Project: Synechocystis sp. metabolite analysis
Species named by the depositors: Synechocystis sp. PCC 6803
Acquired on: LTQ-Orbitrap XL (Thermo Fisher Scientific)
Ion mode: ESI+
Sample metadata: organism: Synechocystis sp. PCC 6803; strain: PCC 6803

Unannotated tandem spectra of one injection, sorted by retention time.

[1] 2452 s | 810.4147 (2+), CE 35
m/z I(rel)
665.8419 328
666.3431 240
666.8452 89
679.8397 860
680.3413 645
680.8416 247
722.3841 208
722.8859 167
736.3818 999
736.8823 785
737.3843 315
787.9045 133
788.4054 113
793.3936 75
994.4865 92
1065.5232 182
1066.5248 108
1164.5909 431
1165.5951 277
1166.5980 96
1221.6125 245
1222.6165 171

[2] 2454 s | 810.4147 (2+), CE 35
m/z I(rel)
665.8420 465
666.3434 341
666.8453 130
679.8395 999
680.3411 800
680.8415 326
681.3436 109
722.3843 238
722.8860 204
723.3873 99
736.3817 832
736.8823 680
737.3838 312
737.8859 100
994.4862 122
1065.5226 264
1066.5258 153
1164.5903 618
1165.5948 401
1166.5989 143
1221.6124 398
1222.6169 265

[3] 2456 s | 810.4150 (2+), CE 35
m/z I(rel)
665.8419 324
666.3431 236
666.8452 96
679.8395 861
680.3412 660
680.8416 253
722.3840 212
722.8859 179
736.3817 999
736.8821 779
737.3840 333
737.8854 85
787.9041 143
788.4053 114
994.4865 89
1065.5226 192
1066.5250 108
1164.5908 440
1165.5948 287
1166.5988 96
1221.6125 249
1222.6168 167

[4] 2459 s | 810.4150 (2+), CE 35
m/z I(rel)
665.8416 410
666.3429 297
666.8448 115
679.8392 956
680.3408 790
680.8412 296
722.3837 234
722.8857 201
736.3813 999
736.8818 832
737.3838 381
737.8862 107
787.9040 125
788.4052 96
994.4860 113
1065.5220 232
1066.5250 132
1164.5900 559
1165.5945 347
1166.5978 123
1221.6119 331
1222.6163 215

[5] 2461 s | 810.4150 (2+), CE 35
m/z I(rel)
665.8420 243
666.3431 205
666.8451 84
679.8397 743
680.3412 562
680.8419 201
722.3838 188
722.8858 144
736.3818 999
736.8824 681
737.3842 245
787.9044 153
788.4058 104
793.3925 73
994.4855 71
1065.5227 150
1066.5250 86
1164.5911 356
1165.5952 231
1166.5970 72
1221.6127 168
1222.6173 124

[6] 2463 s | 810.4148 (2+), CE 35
m/z I(rel)
665.8420 229
666.3431 172
666.8455 64
679.8396 682
680.3412 538
680.8419 189
722.3838 169
722.8854 144
736.3818 999
736.8823 709
737.3846 244
787.9046 159
788.4060 112
793.3937 73
994.4865 72
1065.5226 139
1066.5253 76
1164.5911 335
1165.5955 205
1166.5992 65
1221.6134 148
1222.6167 108

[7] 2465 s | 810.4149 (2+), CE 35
m/z I(rel)
665.8420 223
666.3433 186
666.8450 78
679.8396 746
680.3414 547
680.8420 203
722.3840 167
722.8862 141
736.3818 999
736.8823 677
737.3844 245
787.9050 160
788.4062 115
793.3926 73
994.4872 73
1065.5221 137
1066.5248 83
1164.5912 338
1165.5955 216
1166.6007 69
1221.6123 161
1222.6176 116

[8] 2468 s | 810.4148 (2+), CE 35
m/z I(rel)
665.8420 224
666.3432 184
666.8457 67
679.8396 671
680.3412 530
680.8420 178
722.3840 164
722.8854 128
736.3818 999
736.8822 679
737.3845 253
787.9046 144
788.4056 99
793.3937 70
994.4853 76
1065.5226 139
1066.5249 76
1164.5909 316
1165.5953 201
1166.5979 60
1221.6124 141
1222.6179 108

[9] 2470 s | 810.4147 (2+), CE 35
m/z I(rel)
665.8420 354
666.3432 270
666.8454 101
679.8396 889
680.3413 709
680.8418 269
722.3843 223
722.8860 178
736.3818 999
736.8822 813
737.3842 362
737.8862 95
787.9047 140
788.4064 106
994.4868 106
1065.5229 204
1066.5255 113
1164.5908 488
1165.5952 296
1166.5978 110
1221.6124 276
1222.6172 183

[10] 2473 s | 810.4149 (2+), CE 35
m/z I(rel)
665.8420 251
666.3433 202
666.8451 83
679.8396 724
680.3414 556
680.8419 209
722.3842 176
722.8862 147
736.3818 999
736.8823 672
737.3844 248
787.9050 148
788.4057 110
793.3931 65
994.4858 76
1065.5225 145
1066.5251 91
1164.5907 356
1165.5948 224
1166.5974 76
1221.6122 177
1222.6162 130

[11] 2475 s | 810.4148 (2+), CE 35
m/z I(rel)
665.8420 280
666.3432 212
666.8455 81
679.8397 790
680.3412 602
680.8417 222
722.3840 188
722.8860 153
736.3818 999
736.8822 728
737.3843 279
787.9046 144
788.4056 116
793.3937 69
994.4863 85
1065.5227 170
1066.5260 93
1164.5909 382
1165.5952 252
1166.5983 87
1221.6124 203
1222.6166 140

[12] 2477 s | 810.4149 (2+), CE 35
m/z I(rel)
665.8420 353
666.3434 261
666.8452 97
679.8397 901
680.3414 691
680.8418 250
722.3842 206
722.8860 178
736.3819 999
736.8823 781
737.3842 342
737.8860 89
787.9045 133
788.4061 109
994.4863 100
1065.5227 191
1066.5258 117
1164.5909 454
1165.5955 295
1166.5979 100
1221.6127 260
1222.6173 177

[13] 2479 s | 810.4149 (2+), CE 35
m/z I(rel)
665.8417 214
666.3433 170
666.8450 73
679.8396 715
680.3414 539
680.8417 184
722.3842 174
722.8853 132
736.3817 999
736.8823 687
737.3846 262
787.9041 158
788.4058 118
793.3932 75
994.4866 73
1065.5226 139
1066.5244 81
1164.5907 324
1165.5953 203
1166.5986 66
1221.6122 151
1222.6167 109

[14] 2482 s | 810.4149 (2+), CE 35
m/z I(rel)
665.8421 431
666.3433 328
666.8453 120
679.8397 999
680.3412 803
680.8416 316
681.3439 95
722.3843 247
722.8860 206
736.3819 963
736.8823 780
737.3841 352
737.8860 110
787.9050 98
994.4866 125
1065.5226 243
1066.5253 142
1164.5907 577
1165.5952 368
1166.5985 131
1221.6125 368
1222.6168 233

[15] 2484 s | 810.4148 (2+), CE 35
m/z I(rel)
665.8420 265
666.3431 203
666.8453 89
679.8396 762
680.3413 599
680.8417 207
722.3842 189
722.8860 155
736.3818 999
736.8823 711
737.3842 265
787.9047 144
788.4058 107
793.3932 68
994.4855 82
1065.5226 159
1066.5245 94
1164.5906 371
1165.5951 236
1166.5978 83
1221.6124 192
1222.6169 147

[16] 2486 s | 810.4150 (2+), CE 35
m/z I(rel)
665.8421 221
666.3433 167
666.8455 80
679.8395 707
680.3413 526
680.8418 191
722.3837 165
722.8860 134
736.3818 999
736.8823 671
737.3843 243
787.9046 145
788.4058 101
793.3931 70
994.4857 72
1065.5228 138
1066.5251 78
1164.5911 323
1165.5957 205
1166.5994 64
1221.6128 151
1222.6173 113

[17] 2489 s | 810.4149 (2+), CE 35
m/z I(rel)
665.8420 360
666.3432 258
666.8455 106
679.8397 861
680.3412 701
680.8416 265
722.3842 214
722.8857 172
736.3818 999
736.8824 821
737.3842 351
737.8866 88
787.9043 136
788.4058 116
994.4858 103
1065.5227 204
1066.5258 114
1164.5911 469
1165.5953 300
1166.5985 103
1221.6127 271
1222.6177 177

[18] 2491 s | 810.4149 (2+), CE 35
m/z I(rel)
665.8420 248
666.3432 200
666.8456 81
679.8397 750
680.3413 572
680.8417 215
722.3842 174
722.8860 142
736.3819 999
736.8824 679
737.3843 259
787.9047 167
788.4060 111
793.3937 74
994.4858 80
1065.5229 143
1066.5253 84
1164.5909 347
1165.5950 229
1166.5986 74
1221.6130 175
1222.6163 127

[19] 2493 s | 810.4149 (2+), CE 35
m/z I(rel)
665.8420 230
666.3421 146
666.8455 52
679.8397 640
680.3411 505
680.8419 168
722.3838 164
722.8855 117
727.8719 53
736.3817 999
736.8824 712
737.3845 242
787.9046 165
788.4044 115
793.3933 64
994.4883 64
1065.5226 115
1066.5262 67
1164.5912 301
1165.5952 183
1221.6111 138
1222.6187 84

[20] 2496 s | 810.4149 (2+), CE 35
m/z I(rel)
665.8421 433
666.3434 342
666.8452 130
679.8397 999
680.3413 804
680.8416 319
681.3438 99
722.3844 241
722.8862 210
736.3819 946
736.8824 782
737.3841 359
737.8860 108
787.9047 101
994.4863 121
1065.5227 248
1066.5253 146
1164.5907 589
1165.5951 371
1166.5986 134
1221.6124 374
1222.6171 241

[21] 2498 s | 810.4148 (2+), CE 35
m/z I(rel)
665.8420 221
666.3431 174
666.8454 75
679.8397 697
680.3413 545
680.8423 181
722.3839 173
722.8859 130
736.3818 999
736.8824 708
737.3844 251
787.9047 148
788.4062 107
793.3929 73
994.4860 74
1065.5226 138
1066.5259 74
1164.5908 334
1165.5953 204
1166.5983 65
1221.6132 159
1222.6173 109

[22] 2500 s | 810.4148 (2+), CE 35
m/z I(rel)
665.8416 202
666.3434 152
666.8444 59
679.8398 663
680.3414 506
680.8423 160
722.3835 153
722.8855 139
736.3818 999
736.8823 712
737.3846 276
787.9036 166
788.4059 119
793.3920 76
994.4849 67
1065.5226 126
1066.5238 71
1164.5911 330
1165.5951 188
1166.6008 54
1221.6118 142
1222.6182 92

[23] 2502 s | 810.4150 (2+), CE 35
m/z I(rel)
665.8419 356
666.3432 266
666.8457 91
679.8397 896
680.3412 699
680.8417 271
722.3843 210
722.8857 187
736.3819 999
736.8823 796
737.3842 348
737.8864 96
787.9041 128
788.4062 110
994.4866 107
1065.5222 205
1066.5255 118
1164.5909 479
1165.5951 308
1166.5985 113
1221.6123 282
1222.6169 195

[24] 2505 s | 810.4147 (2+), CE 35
m/z I(rel)
665.8417 196
666.3430 155
679.8397 675
680.3414 483
680.8416 162
722.3836 162
722.8854 128
727.8732 54
736.3818 999
736.8823 707
737.3846 244
787.9041 158
788.4058 111
793.3920 62
994.4865 65
1065.5225 124
1066.5251 69
1164.5909 307
1165.5944 190
1166.5962 51
1221.6127 131
1222.6155 89

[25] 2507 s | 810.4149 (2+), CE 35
m/z I(rel)
665.8421 346
666.3433 267
666.8452 104
679.8397 889
680.3412 699
680.8417 253
722.3842 210
722.8860 177
736.3819 999
736.8824 760
737.3842 356
737.8862 98
787.9045 140
788.4062 112
994.4863 104
1065.5226 194
1066.5255 116
1164.5909 459
1165.5953 307
1166.5977 105
1221.6127 276
1222.6172 195

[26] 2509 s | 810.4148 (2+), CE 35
m/z I(rel)
665.8421 217
666.3430 183
666.8456 67
679.8396 706
680.3414 524
680.8419 186
722.3840 185
722.8860 136
736.3818 999
736.8824 687
737.3848 236
787.9048 153
788.4053 105
793.3930 73
994.4846 66
1065.5228 139
1066.5253 74
1164.5909 326
1165.5950 196
1166.5981 57
1221.6122 151
1222.6174 99

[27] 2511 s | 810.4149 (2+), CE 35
m/z I(rel)
665.8418 222
666.3430 171
666.8451 62
679.8394 703
680.3411 544
680.8419 194
722.3837 174
722.8857 135
736.3815 999
736.8821 729
737.3840 263
787.9041 155
788.4063 107
793.3925 75
994.4865 73
1065.5226 130
1066.5249 78
1164.5906 312
1165.5948 194
1166.5983 58
1221.6122 151
1222.6162 106

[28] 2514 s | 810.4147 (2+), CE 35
m/z I(rel)
665.8419 228
666.3430 171
666.8457 66
679.8397 704
680.3414 524
680.8419 182
722.3844 172
722.8856 123
723.3874 59
736.3818 999
736.8826 718
737.3845 245
787.9043 167
788.4056 120
793.3934 70
994.4857 70
1065.5231 128
1066.5267 73
1164.5911 331
1165.5961 194
1221.6121 137
1222.6172 99

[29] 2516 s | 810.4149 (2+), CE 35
m/z I(rel)
665.8421 300
666.3433 218
666.8450 92
679.8395 826
680.3411 633
680.8416 224
722.3839 209
722.8858 154
736.3818 999
736.8823 755
737.3843 305
787.9048 151
788.4064 106
793.3929 71
994.4870 88
1065.5223 172
1066.5254 98
1164.5907 403
1165.5951 268
1166.5989 89
1221.6121 219
1222.6167 154

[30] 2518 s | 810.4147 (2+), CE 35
m/z I(rel)
665.8421 216
666.3430 165
666.8456 59
679.8395 674
680.3412 506
680.8419 183
722.3836 159
722.8859 131
736.3817 999
736.8823 699
737.3845 244
787.9040 158
788.4058 115
793.3934 69
994.4873 69
1065.5223 129
1066.5248 70
1164.5909 314
1165.5950 200
1166.6003 57
1221.6115 146
1222.6176 101

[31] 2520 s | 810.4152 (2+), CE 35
m/z I(rel)
665.8420 435
666.3434 333
666.8456 133
679.8397 999
680.3413 820
680.8416 310
681.3441 97
722.3844 251
722.8861 206
736.3820 859
736.8824 728
737.3841 335
737.8859 106
994.4865 128
1065.5228 262
1066.5255 155
1164.5908 601
1165.5952 396
1166.5986 136
1221.6127 404
1222.6173 263
1223.6173 94
